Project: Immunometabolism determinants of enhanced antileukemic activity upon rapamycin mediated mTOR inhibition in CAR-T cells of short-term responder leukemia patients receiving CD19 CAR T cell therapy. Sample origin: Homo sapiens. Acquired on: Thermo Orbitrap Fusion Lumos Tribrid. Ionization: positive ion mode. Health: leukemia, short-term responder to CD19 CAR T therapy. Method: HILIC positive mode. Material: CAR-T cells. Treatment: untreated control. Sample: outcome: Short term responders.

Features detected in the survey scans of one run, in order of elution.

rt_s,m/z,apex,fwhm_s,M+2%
642,491.0538,2.9e5,4,-
642,204.9788,2.5e5,5,-
642,307.0317,2.4e5,4,-
642,145.9855,2.0e5,18,-
642,498.0476,2.0e5,3,-
642,349.0126,1.7e5,3,-
642,628.0966,1.7e5,3,-
642,336.0016,1.7e5,5,-
642,278.0161,1.6e5,4,-
642,173.1286,1.3e5,8,-
642,331.0261,1.2e5,2,-
642,407.0412,1.2e5,4,-
643,506.0444,7.1e5,4,-
643,225.2075,6.1e5,16,-
643,332.0323,5.6e5,3,-
643,687.0504,5.6e5,3,-
643,665.0690,4.7e5,3,-
643,182.9970,3.0e5,4,-
643,303.0566,1.9e5,3,-
643,462.0810,1.7e5,3,-
643,370.9945,1.6e5,6,-
643,495.0289,1.4e5,3,-
643,650.0778,1.4e5,2,-
643,165.0104,1.4e5,3,-
643,621.1051,1.3e5,3,-
643,224.9817,1.1e5,9,-
643,520.0299,2.7e5,5,-
643,273.9825,2.0e5,6,-
643,672.0602,1.9e5,3,-
643,643.0869,1.2e5,3,-
644,74.0964,8.3e5,3,-
644,439.9982,1.3e5,3,-
644,243.0093,1.2e5,4,-
645,118.1226,1.4e6,20,-
645,104.9881,3.2e5,8,-
645,162.0088,1.6e5,10,-
645,178.1227,1.3e5,14,-
645,246.9635,2.7e5,9,-
645,228.9974,2.0e5,8,-
645,412.9794,1.8e5,5,-
645,376.9720,1.7e5,4,-
645,451.0644,1.4e5,3,-
645,429.0830,1.4e5,3,-
646,83.0604,1.3e6,11,-
646,263.0674,8.0e5,5,-
646,285.0493,7.4e5,4,-
646,268.9850,4.9e5,5,-
646,328.9668,1.6e5,5,-
646,187.0119,1.4e5,10,-
646,104.9996,1.3e5,7,-
646,597.0106,1.4e6,5,-
646,186.9861,3.8e5,8,-
646,367.0520,2.4e5,4,-
646,638.9981,2.3e5,5,-
647,344.9845,8.8e5,6,-
647,556.9953,4.9e5,5,-
647,679.0131,4.4e5,5,-
647,186.9876,3.9e5,5,-
647,326.9571,2.4e5,5,-
647,456.9654,2.0e5,5,-
647,418.9890,1.9e5,6,-
647,721.0020,1.3e5,3,-
647,299.0093,1.3e5,6,-
647,449.0552,1.2e5,3,-
647,333.9727,1.1e5,15,-
647,179.0353,1.2e6,9,43
647,128.9535,9.2e5,5,-
647,292.9599,7.7e5,5,-
647,426.9876,4.5e5,6,-
647,180.9786,3.9e5,14,-
647,164.9300,2.7e5,5,-
647,246.9511,2.3e5,5,-
647,508.9904,2.3e5,6,-
647,408.9600,2.2e5,5,-
647,490.9631,2.0e5,3,-
647,247.0040,1.7e5,5,-
647,761.0151,1.4e5,5,-
647,158.0124,1.3e5,9,-
647,118.9716,1.1e5,8,-
648,217.1047,8.6e5,17,-
648,244.9541,7.3e5,6,-
648,374.9626,5.1e5,5,-
648,226.9880,4.9e5,5,-
648,448.9785,2.4e5,5,-
648,271.9729,2.1e5,5,-
648,216.0995,1.8e5,5,-
648,282.9778,1.6e5,5,-
648,538.9685,1.6e5,5,-
648,119.1260,1.6e5,10,-
648,329.0061,1.5e5,5,-
649,262.9817,8.5e5,8,-
649,394.0627,1.1e5,2,-
649,86.0964,2.6e5,16,-
649,202.2165,1.8e5,15,-
649,165.0510,1.6e5,15,-
649,121.9662,1.4e5,11,-
649,282.9497,1.2e5,6,-
650,465.0399,9.3e5,2,-
650,547.0428,3.9e5,2,-
650,276.9898,3.7e5,2,-
650,80.9478,3.5e5,6,-
650,467.0493,3.2e5,3,-
650,497.0759,3.2e5,2,-
650,443.0054,1.8e5,2,-
650,579.0788,1.5e5,2,-
650,278.9870,1.3e5,4,-
650,304.0090,1.3e5,4,-
650,194.1176,1.4e6,14,-
650,333.0386,1.3e6,4,-
650,355.0203,1.0e6,3,-
650,311.0568,7.6e5,3,-
650,312.0602,5.3e5,6,-
650,551.0620,4.8e5,3,-
650,521.0356,1.9e5,3,-
650,725.1212,1.8e5,3,-
650,166.0166,1.5e5,4,-
650,499.0542,1.4e5,2,-
650,152.0474,1.2e5,6,-
651,529.0801,5.5e5,3,-
651,218.0280,5.2e5,5,-
651,537.1244,5.1e5,4,-
651,125.1073,5.1e5,13,-
651,319.1011,2.4e5,4,-
651,507.0984,2.2e5,4,-
651,362.0608,2.0e5,4,-
652,290.0784,1.3e6,5,-
652,559.1063,9.0e5,4,-
652,581.0883,6.8e5,4,-
652,279.0524,5.1e5,5,-
652,392.0878,4.0e5,4,-
652,515.1425,3.2e5,4,-
652,199.0534,2.5e5,4,-
652,246.0520,2.2e5,6,-
652,317.0081,2.0e5,4,-
652,429.0676,1.9e5,4,-
652,340.0787,1.7e5,4,-
652,282.0269,1.6e5,4,-
652,777.1288,1.6e5,3,-
652,508.1016,1.3e5,4,-
652,351.1316,1.3e5,3,-
652,295.0174,1.2e5,4,-
652,329.1570,1.2e5,11,-
652,558.1025,1.1e5,3,-
652,196.0460,1.4e6,4,-
652,589.1328,9.7e5,3,-
652,545.1688,7.7e5,3,-
652,370.1057,6.4e5,3,-
652,106.0862,6.1e5,5,-
652,348.1239,6.0e5,3,-
652,567.1506,5.6e5,3,-
652,611.1145,4.5e5,3,-
652,213.0232,4.2e5,4,-
652,414.0697,2.5e5,3,-
652,523.1869,2.4e5,3,-
652,175.0674,2.1e5,3,-
652,359.0398,1.8e5,3,-
652,486.1197,1.8e5,4,-
652,139.1230,1.7e5,8,-
652,300.0310,1.6e5,5,-
652,122.0812,1.4e5,6,-
652,365.0914,1.3e5,3,-
652,387.0727,1.1e5,4,-
653,74.0964,9.8e5,13,-
653,224.0702,4.3e5,7,-
653,124.0869,4.1e5,16,-
653,257.0546,4.0e5,10,-
653,162.9978,3.2e5,4,-
653,235.0053,2.2e5,4,-
653,359.1244,2.0e5,5,-
653,337.0578,1.9e5,3,-
653,381.0215,1.4e5,2,-
653,663.4532,1.4e5,13,-
653,153.0635,1.2e5,14,-
653,479.1114,1.3e6,2,-
653,252.0197,1.5e5,12,-
653,273.0354,1.3e5,4,-
654,265.1774,1.8e5,16,-
654,100.1121,1.1e5,13,-
655,447.0760,5.4e5,2,-
655,299.0438,3.7e5,3,-
655,319.1410,4.3e5,2,-
655,104.0706,3.0e5,2,-
656,259.0724,1.1e6,7,-
656,129.1022,9.3e5,6,-
656,302.1147,7.4e5,7,-
656,629.2270,7.2e5,6,-
656,748.2749,5.6e5,6,-
656,497.1711,5.4e5,6,-
656,81.9204,4.7e5,5,-
656,199.0012,3.7e5,15,-
657,241.0959,1.0e6,5,-
657,178.2884,7.5e5,6,-
657,238.5987,5.7e5,6,-
657,242.0985,5.1e5,5,-
657,115.0866,4.7e5,5,-
657,221.0955,9.9e5,5,-
657,515.1596,8.9e5,4,-
657,178.2853,5.3e5,3,-
657,279.0988,4.9e5,6,-
657,99.0906,4.7e5,5,-
